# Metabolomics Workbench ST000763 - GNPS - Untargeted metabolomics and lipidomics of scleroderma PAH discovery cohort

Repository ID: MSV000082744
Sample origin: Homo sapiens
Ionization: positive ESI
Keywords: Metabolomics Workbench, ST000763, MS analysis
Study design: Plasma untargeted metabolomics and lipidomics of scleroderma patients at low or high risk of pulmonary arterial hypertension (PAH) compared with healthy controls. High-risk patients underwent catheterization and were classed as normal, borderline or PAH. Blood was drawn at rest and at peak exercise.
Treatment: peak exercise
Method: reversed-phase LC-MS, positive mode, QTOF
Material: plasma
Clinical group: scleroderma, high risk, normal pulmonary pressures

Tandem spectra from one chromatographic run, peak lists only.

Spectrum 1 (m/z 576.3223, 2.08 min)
88.1138, 46; 119.0863, 19; 133.0647, 5; 235.1490, 1; 263.1290, 7; 307.1187, 2; 397.2020, 8; 411.1814, 4; 531.2753, 47; 574.4918, 1; 576.3243, 100

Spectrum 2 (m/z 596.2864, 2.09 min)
88.1130, 27; 184.0740, 1; 391.3601, 2; 392.3565, 2; 406.3776, 2; 436.3370, 3; 499.0891, 4; 509.3894, 1; 524.4507, 1; 525.4574, 2; 536.1947, 1; 536.3125, 2; 537.2869, 1; 543.4590, 3; 543.4846, 1; 560.4825, 6; 561.4125, 2; 561.4650, 2; 561.4893, 4; 578.4884, 17; 578.5262, 1; 596.2903, 100

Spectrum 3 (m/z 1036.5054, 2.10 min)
119.0855, 3; 307.1178, 2; 397.2003, 7; 411.1818, 3; 531.2741, 100; 548.2999, 43; 1036.5099, 33

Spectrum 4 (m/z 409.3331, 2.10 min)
57.0726, 7; 71.0895, 5; 149.0242, 14; 150.0282, 6; 151.0747, 9; 163.0767, 7; 165.0913, 12; 177.0914, 7; 179.1076, 6; 191.1097, 8; 195.1050, 7; 233.1559, 5; 237.1509, 5; 247.1712, 5; 293.2163, 11; 307.2310, 13; 355.3058, 6; 373.3035, 5; 391.3158, 7; 392.2531, 4; 392.2852, 17; 409.3337, 100

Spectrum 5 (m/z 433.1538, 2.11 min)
57.0724, 1; 83.0499, 1; 147.0193, 2; 147.1166, 4; 159.0792, 1; 193.0405, 1; 205.0408, 1; 213.1651, 1; 215.1431, 4; 223.0506, 8; 241.0647, 1; 243.1746, 1; 244.9979, 5; 271.2060, 6; 279.1137, 8; 281.1328, 1; 321.0289, 15; 335.1751, 13; 377.0906, 31; 416.2155, 2; 433.1534, 100

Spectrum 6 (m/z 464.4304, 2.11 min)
88.1132, 81; 171.1369, 29; 223.1645, 5; 223.1772, 2; 292.2996, 23; 303.1784, 2; 310.3117, 16; 390.2751, 7; 401.3488, 5; 411.3263, 3; 429.3304, 7; 446.3034, 12; 447.3427, 17; 464.4310, 100

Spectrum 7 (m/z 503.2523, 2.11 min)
88.1147, 7; 133.0644, 5; 257.0588, 6; 313.1233, 24; 323.2271, 5; 435.1564, 5; 443.2394, 10; 443.3279, 16; 443.3828, 5; 444.2689, 5; 447.1779, 10; 447.2047, 26; 467.3861, 10; 485.4059, 5; 501.7284, 5; 501.7514, 5; 503.2573, 100

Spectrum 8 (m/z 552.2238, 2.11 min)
455.1356, 89; 511.1967, 100; 535.2842, 11

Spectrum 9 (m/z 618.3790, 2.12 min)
88.1135, 69; 531.2737, 6; 616.4066, 2; 618.3754, 100

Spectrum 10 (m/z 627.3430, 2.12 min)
59.0649, 2; 97.0777, 36; 139.0864, 1; 139.1253, 6; 163.1086, 1; 219.1776, 1; 231.1789, 2; 279.1248, 1; 296.2307, 1; 447.2705, 1; 507.2643, 1; 511.1940, 2; 526.3627, 1; 531.2814, 1; 554.2995, 4; 567.2607, 1; 567.4338, 1; 591.4044, 1; 610.2406, 6; 610.2673, 1; 610.2905, 3; 627.3394, 100

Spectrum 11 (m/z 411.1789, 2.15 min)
93.0306, 2; 133.0647, 49; 213.0984, 3; 243.1019, 6; 266.1821, 2; 295.1901, 2; 296.1813, 6; 304.7048, 5; 306.1398, 5; 308.1512, 3; 310.1690, 100; 328.1896, 3; 351.1936, 16; 351.2151, 4; 351.2292, 11; 393.3345, 3; 393.3913, 3; 411.1803, 83

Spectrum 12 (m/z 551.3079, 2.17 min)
119.0846, 15; 120.0890, 11; 121.0924, 3; 133.0635, 3; 264.1295, 3; 265.1335, 3; 295.1941, 57; 309.1234, 3; 310.1271, 2; 399.2050, 4; 400.2097, 2; 414.1903, 2; 534.2820, 100; 551.3132, 22

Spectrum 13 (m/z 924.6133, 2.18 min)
195.1227, 25; 377.3256, 56; 394.3510, 100; 531.2700, 5; 546.3433, 3; 548.2993, 2; 553.2432, 2; 569.2246, 3; 847.5930, 2; 864.5837, 4; 924.6186, 11

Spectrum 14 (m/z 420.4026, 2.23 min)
88.1141, 100; 129.0184, 10; 139.0012, 8; 157.0136, 8; 171.1374, 13; 185.0829, 20; 213.0779, 9; 217.0350, 8; 259.1531, 13; 273.1029, 5; 313.0008, 7; 325.0352, 7; 329.1625, 29; 360.1995, 7; 361.2188, 14; 379.1862, 4; 385.2714, 9; 385.2998, 18; 385.3488, 6; 403.1534, 9; 403.2347, 33; 403.3023, 16

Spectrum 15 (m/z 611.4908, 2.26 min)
104.1069, 2; 184.0726, 8; 279.2319, 10; 280.2385, 8; 295.1945, 44; 355.2146, 3; 404.3621, 7; 506.3606, 5; 524.3698, 100; 540.4531, 3; 551.4332, 46; 558.4525, 15; 576.4672, 39; 594.4809, 32; 611.4915, 31

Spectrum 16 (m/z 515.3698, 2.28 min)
100.1127, 1; 101.1097, 1; 119.0898, 1; 237.1524, 2; 247.1687, 15; 265.1783, 21; 273.1827, 14; 291.1908, 6; 295.2318, 2; 301.2122, 1; 304.1315, 3; 411.1795, 1; 416.2326, 1; 434.4121, 1; 452.4182, 2; 462.4004, 2; 462.4247, 1; 480.4029, 1; 497.4151, 2; 498.4071, 1; 498.4465, 2; 515.3674, 100

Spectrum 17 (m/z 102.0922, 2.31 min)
58.0694, 5; 60.0476, 100; 60.0842, 63; 74.0983, 3; 102.0920, 40

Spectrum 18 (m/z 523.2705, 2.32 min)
59.0635, 16; 95.0883, 2; 121.1026, 1; 141.1265, 1; 177.1094, 1; 184.0734, 1; 184.0843, 1; 193.1543, 1; 195.1396, 1; 220.1253, 2; 235.1556, 4; 327.1859, 2; 331.1524, 1; 403.2134, 14; 463.2239, 2; 463.2658, 1; 465.2516, 2; 469.4080, 4; 487.4071, 1; 488.4110, 2; 505.4248, 20; 523.2707, 100

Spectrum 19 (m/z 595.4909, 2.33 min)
185.1173, 3; 279.2305, 6; 375.3648, 3; 391.3547, 14; 401.3383, 2; 403.3558, 2; 405.3719, 8; 417.3402, 3; 435.3455, 18; 463.3744, 3; 477.3905, 4; 523.4559, 3; 541.4629, 5; 542.4557, 3; 559.4730, 39; 560.4724, 22; 577.4789, 100; 578.4863, 8; 595.4877, 85

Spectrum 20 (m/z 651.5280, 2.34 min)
59.0631, 10; 184.0727, 88; 185.0780, 17; 524.3760, 4; 546.3512, 3; 562.3115, 4; 591.4581, 3; 633.2916, 3; 634.3539, 4; 634.3818, 3; 651.5258, 100

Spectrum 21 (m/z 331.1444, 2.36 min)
91.0559, 9; 92.0590, 4; 98.9853, 10; 147.0838, 5; 149.0239, 14; 150.0263, 9; 205.1020, 15; 206.0912, 5; 219.1193, 4; 220.1239, 99; 223.1496, 4; 225.0697, 7; 234.1395, 5; 235.1476, 84; 236.1184, 12; 237.1636, 7; 251.1405, 12; 254.9941, 5; 281.1079, 8; 313.1429, 4; 314.1473, 16; 331.1458, 100

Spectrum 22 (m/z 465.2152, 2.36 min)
119.0867, 5; 131.0870, 4; 167.0643, 2; 197.0712, 4; 207.1148, 3; 208.1237, 3; 220.1245, 35; 222.1366, 2; 223.1487, 16; 225.0674, 5; 234.1391, 2; 235.1480, 97; 237.1648, 20; 251.1451, 3; 281.1094, 9; 299.1190, 5; 313.1329, 7; 331.1456, 100; 361.2040, 4; 405.2165, 2; 447.3871, 2; 465.2197, 32

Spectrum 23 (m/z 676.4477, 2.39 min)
184.0735, 18; 557.1652, 3; 616.1756, 67; 640.4631, 2; 676.4534, 100

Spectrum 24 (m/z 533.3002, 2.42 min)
104.1107, 4; 119.0863, 31; 120.0886, 5; 133.0644, 8; 235.1477, 9; 237.1638, 14; 264.1314, 3; 279.1193, 5; 281.1417, 4; 297.1358, 6; 309.1348, 5; 319.1916, 5; 398.1928, 6; 399.2130, 6; 413.1888, 8; 413.2682, 5; 473.2638, 9; 473.3138, 3; 474.2690, 23; 477.1835, 3; 515.4229, 4; 533.2924, 100

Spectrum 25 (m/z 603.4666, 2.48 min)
321.2102, 92; 339.2202, 2; 603.4658, 100

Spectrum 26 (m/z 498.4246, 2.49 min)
89.0610, 4; 90.0637, 2; 133.0853, 5; 134.0887, 3; 135.0943, 2; 177.1112, 2; 178.1139, 2; 179.1214, 2; 196.1340, 1; 240.1492, 1; 241.1559, 2; 267.1644, 1; 283.1762, 10; 284.1792, 19; 285.1817, 16; 372.9702, 2; 434.4023, 1; 445.3621, 1; 463.4174, 3; 481.3087, 3; 481.4000, 16; 498.4237, 100

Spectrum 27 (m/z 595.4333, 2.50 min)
185.1244, 2; 277.2138, 3; 279.2307, 7; 297.2427, 2; 316.1994, 9; 391.3573, 8; 405.3688, 8; 417.3313, 3; 421.3644, 4; 435.3435, 10; 523.4591, 3; 524.4503, 4; 535.2440, 4; 541.4598, 6; 542.4516, 4; 542.4802, 2; 559.4699, 34; 560.4741, 25; 577.4807, 51; 578.4442, 3; 578.4874, 10; 595.4302, 100

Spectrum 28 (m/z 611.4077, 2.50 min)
278.2118, 5; 279.2302, 14; 280.2371, 14; 297.2466, 4; 355.0587, 4; 404.3752, 8; 512.4598, 2; 524.3709, 9; 526.2922, 2; 526.3038, 2; 530.4416, 2; 530.4750, 5; 548.4772, 3; 553.2598, 3; 558.4474, 9; 558.4682, 8; 575.4718, 2; 576.4670, 39; 593.4660, 4; 593.5403, 2; 594.4712, 31; 611.4142, 100

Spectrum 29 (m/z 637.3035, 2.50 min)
337.0231, 7; 393.0857, 7; 469.1151, 5; 525.1786, 23; 581.2405, 69; 637.3016, 100

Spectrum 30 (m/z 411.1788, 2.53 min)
91.0674, 2; 97.0310, 1; 105.0708, 3; 121.1043, 3; 133.0641, 39; 134.0896, 5; 135.0957, 1; 152.0994, 1; 195.1363, 5; 196.1248, 5; 197.1285, 14; 198.1291, 7; 205.0804, 5; 215.1090, 1; 215.1380, 1; 310.1744, 6; 310.2119, 40; 393.3705, 13; 394.3433, 26; 411.1769, 100
